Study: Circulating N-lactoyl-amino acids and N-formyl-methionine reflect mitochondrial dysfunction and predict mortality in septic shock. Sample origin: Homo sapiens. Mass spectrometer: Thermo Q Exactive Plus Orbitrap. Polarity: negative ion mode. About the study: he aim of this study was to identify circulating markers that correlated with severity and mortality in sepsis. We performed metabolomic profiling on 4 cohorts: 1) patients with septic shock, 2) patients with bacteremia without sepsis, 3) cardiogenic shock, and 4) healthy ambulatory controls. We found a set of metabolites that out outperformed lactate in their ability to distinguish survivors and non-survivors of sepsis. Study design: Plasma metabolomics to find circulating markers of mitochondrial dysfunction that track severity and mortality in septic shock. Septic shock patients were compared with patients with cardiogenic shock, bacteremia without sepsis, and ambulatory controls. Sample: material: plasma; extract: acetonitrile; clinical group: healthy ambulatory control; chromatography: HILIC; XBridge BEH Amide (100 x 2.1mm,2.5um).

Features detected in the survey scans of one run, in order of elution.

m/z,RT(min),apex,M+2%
143.035,6.31,1.1e5,-
727.001,6.31,1.0e5,-
177.040,6.31,9.1e4,-
644.998,6.31,9.0e4,-
129.019,6.33,9.7e5,-
147.030,6.33,8.5e5,-
671.077,6.33,7.7e5,-
146.046,6.33,6.3e5,-
457.030,6.33,4.2e5,-
115.004,6.33,4.2e5,-
132.030,6.33,4.0e5,-
395.056,6.33,3.8e5,-
166.984,6.33,3.3e5,-
157.523,6.33,3.1e5,-
112.052,6.33,2.9e5,-
431.023,6.33,2.8e5,-
261.073,6.33,2.7e5,-
131.035,6.33,2.6e5,-
185.057,6.33,2.6e5,-
203.067,6.33,2.5e5,-
351.009,6.33,2.1e5,-
247.094,6.33,2.0e5,-
605.006,6.33,1.8e5,-
201.025,6.33,1.6e5,-
78.265,6.33,1.6e5,-
87.045,6.33,1.5e5,-
88.988,6.33,1.5e5,-
128.035,6.33,1.4e5,-
105.019,6.33,1.4e5,-
190.036,6.33,1.3e5,-
176.044,6.33,1.1e5,-
72.993,6.33,1.1e5,-
113.036,6.33,1.0e5,-
227.005,6.33,1.0e5,-
72.009,6.33,9.9e4,-
167.044,6.33,8.6e4,-
82.954,6.33,7.8e4,-
367.106,6.33,6.8e4,-
151.007,6.33,5.3e4,-
165.040,6.35,6.6e5,-
86.025,6.35,1.1e5,-
389.126,6.35,1.1e5,-
262.955,6.35,8.4e4,-
112.986,6.35,8.1e4,-
152.046,6.35,7.8e4,-
225.049,6.35,6.6e4,-
119.035,6.37,6.9e5,-
191.056,6.37,2.8e5,-
164.978,6.37,2.8e5,-
193.035,6.37,1.9e5,-
396.115,6.37,1.4e5,-
115.076,6.37,1.3e5,-
103.004,6.37,1.1e5,-
508.219,6.37,1.1e5,-
114.936,6.37,7.6e4,-
124.040,6.37,7.3e4,-
154.012,6.37,7.0e4,-
166.994,6.37,6.6e4,-
106.041,6.37,6.3e4,-
134.047,6.37,4.4e4,-
138.999,6.37,4.2e4,-
191.020,6.39,8.2e5,-
204.971,6.39,7.9e5,-
286.974,6.39,5.0e5,-
270.943,6.39,2.7e5,-
91.030,6.39,2.3e5,-
352.946,6.39,2.3e5,-
144.976,6.39,1.7e5,-
248.973,6.39,1.3e5,-
310.935,6.39,9.2e4,-
227.087,6.39,6.8e4,-
126.905,6.39,4.5e4,-
102.020,6.39,4.3e4,-
704.918,6.39,3.8e4,-
94.030,6.39,3.6e4,-
182.032,6.41,3.5e5,-
80.012,6.41,1.5e5,-
182.989,6.41,1.3e5,-
162.960,6.41,1.2e5,-
188.939,6.41,1.1e5,-
141.031,6.41,9.9e4,-
540.913,6.41,9.3e4,-
228.932,6.41,6.5e4,-
556.944,6.41,6.4e4,-
499.912,6.41,6.3e4,-
122.968,6.41,5.4e4,-
376.907,6.41,5.3e4,-
638.947,6.41,5.0e4,-
114.980,6.41,5.0e4,-
122.036,6.41,4.3e4,-
680.958,6.41,3.9e4,-
100.986,6.43,9.0e5,-
233.078,6.43,4.5e5,-
215.067,6.43,3.9e5,-
255.060,6.43,2.1e5,-
255.048,6.43,1.1e5,-
277.042,6.43,8.0e4,-
90.010,6.43,6.9e4,-
101.981,6.43,4.5e4,-
171.041,6.45,3.6e5,-
